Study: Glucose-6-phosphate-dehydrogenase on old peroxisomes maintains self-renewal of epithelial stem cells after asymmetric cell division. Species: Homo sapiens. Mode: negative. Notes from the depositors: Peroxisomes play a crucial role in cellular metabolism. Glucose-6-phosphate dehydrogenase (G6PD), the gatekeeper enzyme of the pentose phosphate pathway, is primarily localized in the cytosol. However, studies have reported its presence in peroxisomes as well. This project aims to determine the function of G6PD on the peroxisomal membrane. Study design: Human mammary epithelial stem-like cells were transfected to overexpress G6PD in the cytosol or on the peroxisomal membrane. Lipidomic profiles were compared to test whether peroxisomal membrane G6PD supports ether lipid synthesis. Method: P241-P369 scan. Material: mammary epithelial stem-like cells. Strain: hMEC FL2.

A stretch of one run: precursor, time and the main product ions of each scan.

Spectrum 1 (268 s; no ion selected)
	802.0000   0.99
	806.0000   0.99
	812.4000   0.99
	825.1000   0.99
	831.5000   0.99
	843.4000   0.99
	853.3000   1.00
	864.0000   0.99
	874.3000   0.99
	881.4000   0.99
	884.7000   0.99
	903.8000   0.99
	909.5000   0.99
	912.0000   0.99
	919.8000   0.99
	926.1000   0.99
	926.8000   0.99
	932.6000   0.99
	936.4000   0.99
	946.7000   0.99

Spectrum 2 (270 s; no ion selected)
	755.4000   0.91
	767.9000   1.00
	776.1000   0.91
	793.0000   0.91
	796.8000   0.91
	807.1000   0.91
	811.2000   0.91
	813.7000   0.91
	818.2000   0.91
	827.8000   0.91
	834.1000   0.91
	863.6000   0.91
	875.7000   0.92
	879.5000   0.91
	880.2000   0.91
	885.8000   0.91
	900.1000   0.91
	921.6000   0.91
	945.5000   0.91
	948.0000   0.91

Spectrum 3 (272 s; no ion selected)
	754.2000   0.78
	766.9000   0.78
	781.1000   0.79
	787.5000   0.78
	793.9000   0.78
	806.1000   1.00
	818.8000   0.79
	829.1000   0.78
	831.4000   0.79
	839.4000   0.78
	841.7000   0.79
	849.7000   0.79
	861.7000   0.79
	878.3000   0.78
	891.2000   0.79
	893.5000   0.78
	901.5000   0.78
	905.3000   0.78
	914.1000   0.79
	924.4000   0.79

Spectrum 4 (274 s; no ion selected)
	761.9000   0.97
	772.1000   0.97
	776.0000   0.97
	795.1000   0.97
	807.0000   0.97
	817.3000   0.97
	828.4000   0.97
	829.5000   1.00
	848.3000   0.97
	854.8000   0.97
	857.9000   0.97
	862.8000   0.97
	869.0000   0.97
	873.8000   0.97
	879.4000   0.97
	900.1000   0.97
	904.1000   0.97
	910.4000   0.97
	920.7000   0.97
	931.0000   0.97

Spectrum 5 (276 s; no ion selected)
	762.7000   0.99
	769.0000   0.99
	774.8000   0.99
	781.1000   0.99
	781.8000   0.99
	785.1000   0.99
	795.4000   1.00
	819.5000   0.99
	854.1000   0.99
	863.7000   1.00
	871.9000   0.99
	878.6000   0.99
	880.6000   0.99
	890.1000   0.99
	905.2000   0.99
	911.7000   0.99
	925.8000   1.00
	929.8000   0.99
	932.2000   0.99
	936.2000   0.99

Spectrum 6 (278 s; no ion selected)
	751.3000   0.86
	755.2000   0.86
	766.1000   1.00
	797.2000   0.86
	807.5000   0.86
	823.7000   0.85
	827.6000   0.86
	831.7000   0.85
	836.4000   0.86
	842.0000   0.85
	846.7000   0.86
	868.9000   0.85
	899.9000   0.85
	902.2000   0.85
	906.4000   0.85
	910.3000   0.85
	911.0000   0.90
	931.0000   0.86
	941.3000   0.86
	947.7000   0.85

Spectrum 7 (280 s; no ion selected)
	766.6000   0.71
	776.9000   0.71
	785.1000   0.71
	787.5000   0.71
	794.7000   1.00
	795.4000   0.71
	805.7000   0.72
	808.2000   0.71
	812.0000   0.72
	822.3000   0.72
	848.5000   0.89
	849.3000   0.72
	867.8000   0.72
	870.2000   0.72
	874.8000   0.72
	880.5000   0.72
	894.7000   0.72
	901.2000   0.71
	938.4000   0.71
	946.4000   0.72

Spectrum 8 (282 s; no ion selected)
	751.2000   0.97
	755.1000   0.96
	765.4000   0.97
	782.1000   0.97
	786.1000   0.96
	795.5000   1.00
	810.9000   0.96
	811.5000   0.96
	821.8000   0.97
	827.5000   0.97
	848.1000   0.97
	854.6000   0.96
	879.1000   0.96
	883.2000   0.96
	894.1000   0.96
	899.8000   0.98
	906.3000   0.98
	910.1000   0.97
	916.6000   0.96
	930.8000   0.97

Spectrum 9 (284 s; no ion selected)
	760.2000   0.65
	787.2000   0.65
	791.9000   0.65
	797.5000   0.66
	816.0000   0.66
	818.4000   0.65
	826.3000   0.65
	828.8000   0.65
	836.7000   0.65
	842.9000   0.65
	876.3000   1.00
	880.2000   0.65
	888.3000   0.65
	890.8000   0.65
	898.6000   0.66
	901.1000   0.65
	905.0000   0.65
	915.3000   0.65
	926.3000   0.65
	944.7000   0.65

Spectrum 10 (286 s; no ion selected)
	771.6000   0.99
	779.7000   0.99
	782.1000   0.99
	786.0000   0.99
	796.3000   0.99
	806.6000   0.99
	852.0000   0.99
	858.3000   1.00
	875.0000   0.99
	885.3000   0.99
	914.1000   0.99
	916.5000   1.00
	920.4000   0.99
	924.4000   0.99
	926.9000   1.00
	930.7000   0.99
	937.2000   0.99
	939.6000   0.99
	941.0000   0.99
	949.8000   0.99

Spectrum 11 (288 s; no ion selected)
	766.3000   0.98
	770.4000   0.98
	783.0000   0.98
	787.0000   0.98
	791.8000   0.98
	822.1000   0.98
	846.8000   0.98
	848.4000   0.98
	864.2000   0.98
	866.7000   1.00
	873.8000   0.98
	874.5000   0.98
	884.1000   0.98
	890.4000   0.99
	894.4000   0.98
	900.7000   0.98
	929.5000   0.98
	935.8000   0.98
	936.5000   0.98
	946.1000   0.98

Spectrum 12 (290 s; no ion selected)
	771.6000   0.68
	775.5000   0.67
	781.8000   0.67
	806.5000   0.67
	813.0000   0.67
	816.8000   0.67
	827.1000   0.67
	827.9000   0.67
	838.2000   0.67
	847.8000   0.67
	868.5000   0.67
	872.5000   0.67
	873.1000   1.00
	893.2000   0.67
	899.5000   0.67
	909.8000   0.68
	934.6000   0.67
	939.3000   0.68
	944.9000   0.67
	948.3000   0.68

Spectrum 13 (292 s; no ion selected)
	753.7000   0.99
	759.9000   0.99
	763.9000   0.99
	770.3000   0.99
	780.5000   0.99
	790.9000   0.99
	828.4000   1.00
	832.3000   1.00
	838.8000   1.00
	842.6000   0.99
	848.9000   0.99
	852.9000   0.99
	859.3000   0.99
	888.6000   0.99
	894.3000   0.99
	898.3000   0.99
	900.8000   1.00
	904.6000   1.00
	905.3000   0.99
	914.9000   1.00

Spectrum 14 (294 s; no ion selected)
	775.4000   0.98
	781.8000   0.98
	792.2000   0.98
	796.0000   0.97
	802.3000   0.98
	823.5000   0.99
	847.8000   0.97
	854.2000   0.98
	858.0000   0.97
	868.4000   0.97
	874.7000   0.97
	878.6000   0.98
	897.8000   0.98
	903.5000   0.98
	910.5000   0.97
	920.8000   0.97
	926.4000   0.98
	935.3000   1.00
	936.9000   0.98
	940.8000   0.98

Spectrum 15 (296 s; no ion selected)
	755.7000   0.72
	766.1000   0.72
	787.0000   0.72
	797.3000   0.72
	801.2000   0.72
	811.5000   0.72
	824.2000   0.72
	842.5000   0.72
	852.9000   0.72
	863.2000   0.72
	868.9000   0.72
	869.6000   0.72
	873.0000   1.00
	883.8000   0.72
	902.9000   0.72
	904.5000   0.72
	918.9000   0.72
	929.2000   0.72
	935.6000   0.72
	945.8000   0.72

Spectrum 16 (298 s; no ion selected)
	754.5000   0.86
	759.3000   1.00
	764.8000   0.86
	802.4000   0.87
	812.7000   0.86
	816.6000   0.86
	826.9000   0.86
	833.2000   0.86
	843.2000   0.94
	847.5000   0.86
	850.6000   0.86
	869.0000   0.86
	874.8000   0.86
	889.0000   0.87
	893.0000   0.86
	897.8000   0.86
	905.8000   0.86
	908.1000   0.86
	927.3000   0.86
	931.1000   0.86

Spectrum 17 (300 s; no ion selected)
	759.6000   0.91
	766.0000   0.92
	770.0000   0.91
	789.1000   0.92
	801.8000   0.91
	805.1000   0.92
	808.4000   0.91
	821.7000   0.91
	822.4000   0.91
	832.7000   0.91
	852.7000   0.91
	867.1000   0.91
	883.7000   0.91
	904.4000   0.92
	910.0000   1.00
	910.7000   0.91
	917.1000   0.91
	921.0000   0.92
	925.0000   0.91
	935.4000   0.91

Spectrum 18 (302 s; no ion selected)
	771.1000   0.99
	771.9000   0.99
	775.1000   0.99
	785.4000   0.99
	791.9000   0.99
	794.2000   0.99
	795.8000   0.99
	798.1000   0.99
	810.2000   1.00
	838.0000   0.99
	864.1000   1.00
	888.8000   0.99
	899.2000   1.00
	903.2000   0.99
	909.5000   1.00
	916.0000   1.00
	919.8000   0.99
	930.1000   0.99
	941.2000   0.99
	942.8000   0.99

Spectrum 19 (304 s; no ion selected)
	750.9000   1.00
	765.9000   0.98
	769.9000   0.98
	780.2000   0.99
	790.5000   0.98
	811.2000   0.99
	846.3000   0.98
	856.6000   0.99
	862.9000   0.98
	873.2000   0.99
	879.5000   0.99
	883.6000   0.98
	885.9000   0.98
	915.4000   0.98
	925.7000   0.98
	931.3000   0.98
	935.2000   0.99
	936.0000   0.98
	941.5000   0.98
	945.5000   0.98

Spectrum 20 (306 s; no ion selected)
	760.6000   1.00
	791.9000   1.00
	796.4000   1.00
	804.5000   0.99
	806.1000   1.00
	812.5000   1.00
	814.2000   1.00
	820.5000   0.99
	821.2000   1.00
	825.2000   0.99
	830.8000   1.00
	841.2000   1.00
	856.2000   0.99
	864.2000   1.00
	884.7000   1.00
	888.7000   1.00
	895.0000   1.00
	905.3000   1.00
	923.8000   0.99
	930.1000   1.00

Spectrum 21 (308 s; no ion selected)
	755.4000   1.00
	759.4000   0.99
	776.1000   0.99
	797.0000   1.00
	807.3000   1.00
	821.5000   1.00
	852.5000   0.99
	858.8000   1.00
	873.2000   1.00
	883.5000   1.00
	892.3000   0.99
	897.1000   0.99
	902.0000   0.99
	913.0000   0.99
	921.1000   1.00
	923.3000   1.00
	924.9000   1.00
	935.2000   1.00
	939.2000   1.00
	946.2000   1.00

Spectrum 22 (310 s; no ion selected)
	764.6000   0.99
	794.0000   0.99
	810.0000   0.99
	816.2000   1.00
	820.3000   0.99
	826.6000   1.00
	833.1000   0.99
	836.9000   0.99
	843.4000   0.99
	860.6000   0.99
	879.0000   0.99
	884.8000   1.00
	895.2000   1.00
	899.0000   1.00
	902.9000   0.99
	913.3000   0.99
	915.6000   0.99
	919.6000   0.99
	923.7000   0.99
	941.1000   0.99

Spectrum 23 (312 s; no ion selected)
	755.5000   0.73
	759.4000   0.73
	763.4000   0.73
	769.7000   0.73
	780.0000   0.73
	786.4000   0.73
	796.8000   0.73
	800.7000   0.73
	821.4000   0.73
	827.7000   0.73
	848.4000   0.73
	852.4000   0.74
	860.5000   0.73
	863.2000   1.00
	873.1000   0.73
	881.8000   0.73
	889.7000   0.73
	894.5000   0.73
	904.8000   0.73
	945.4000   0.73

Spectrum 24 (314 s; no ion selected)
	764.4000   0.77
	785.1000   0.78
	785.8000   0.78
	805.7000   0.78
	816.1000   0.77
	820.2000   0.77
	824.9000   0.77
	826.5000   0.78
	836.9000   0.78
	845.6000   0.77
	847.2000   0.77
	858.2000   0.78
	864.0000   0.77
	884.5000   0.78
	894.8000   0.77
	898.8000   0.78
	909.9000   0.77
	933.9000   1.00
	936.3000   0.78
	940.2000   0.77

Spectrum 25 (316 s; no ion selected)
	755.3000   0.78
	769.5000   0.78
	773.5000   0.77
	779.4000   1.00
	790.2000   0.77
	796.7000   0.77
	810.9000   0.78
	819.7000   0.77
	830.0000   0.78
	837.9000   0.78
	852.2000   0.77
	872.9000   0.77
	879.4000   0.78
	883.2000   0.77
	893.6000   0.77
	924.6000   0.77
	933.2000   0.77
	934.9000   0.77
	939.0000   0.77
	945.2000   0.77

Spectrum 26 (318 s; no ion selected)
	753.9000   1.00
	763.6000   0.64
	768.4000   0.64
	781.2000   0.64
	783.4000   0.64
	805.7000   0.64
	816.7000   0.64
	832.6000   0.63
	836.6000   0.64
	858.1000   0.64
	874.1000   0.63
	878.0000   0.64
	888.3000   0.64
	889.0000   0.64
	892.4000   0.64
	898.6000   0.64
	915.3000   0.64
	919.3000   0.64
	923.4000   0.64
	940.0000   0.64

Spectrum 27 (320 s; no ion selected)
	752.8000   0.64
	765.4000   0.64
	769.4000   0.65
	774.1000   0.64
	790.1000   0.64
	797.5000   0.64
	800.7000   1.00
	821.8000   0.65
	831.5000   0.64
	837.7000   0.65
	841.8000   0.64
	852.0000   0.65
	872.7000   0.64
	880.0000   0.81
	883.2000   0.64
	893.5000   0.64
	914.2000   0.64
	930.8000   0.64
	936.4000   0.64
	941.1000   0.64

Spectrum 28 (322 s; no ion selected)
	784.9000   0.74
	787.2000   0.74
	793.7000   0.74
	795.2000   0.74
	805.5000   0.74
	809.6000   0.74
	814.3000   0.74
	819.9000   0.74
	821.2000   1.00
	842.8000   0.74
	847.6000   0.74
	857.2000   0.74
	861.9000   0.74
	888.3000   0.75
	908.9000   0.74
	912.9000   0.74
	915.2000   0.74
	919.2000   0.74
	929.6000   0.74
	946.5000   0.75

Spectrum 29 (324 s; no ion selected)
	750.9000   0.60
	758.9000   0.61
	765.2000   0.60
	769.2000   0.60
	776.5000   0.63
	779.6000   0.60
	784.9000   1.00
	827.3000   0.60
	831.3000   0.60
	841.6000   0.61
	872.7000   0.61
	879.2000   0.60
	883.0000   0.60
	893.3000   0.60
	909.9000   0.60
	912.3000   0.61
	914.0000   0.60
	928.4000   0.61
	934.7000   0.60
	945.0000   0.60

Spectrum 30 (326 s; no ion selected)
	756.0000   0.99
	766.4000   0.99
	772.8000   0.99
	780.7000   0.99
	784.7000   1.00
	795.1000   0.99
	801.6000   1.00
	809.5000   1.00
	811.9000   0.99
	822.2000   0.99
	863.4000   0.99
	867.4000   1.00
	877.8000   1.00
	881.8000   0.99
	888.1000   0.99
	893.8000   0.99
	896.9000   1.00
	904.9000   0.99
	908.8000   1.00
	946.1000   0.99
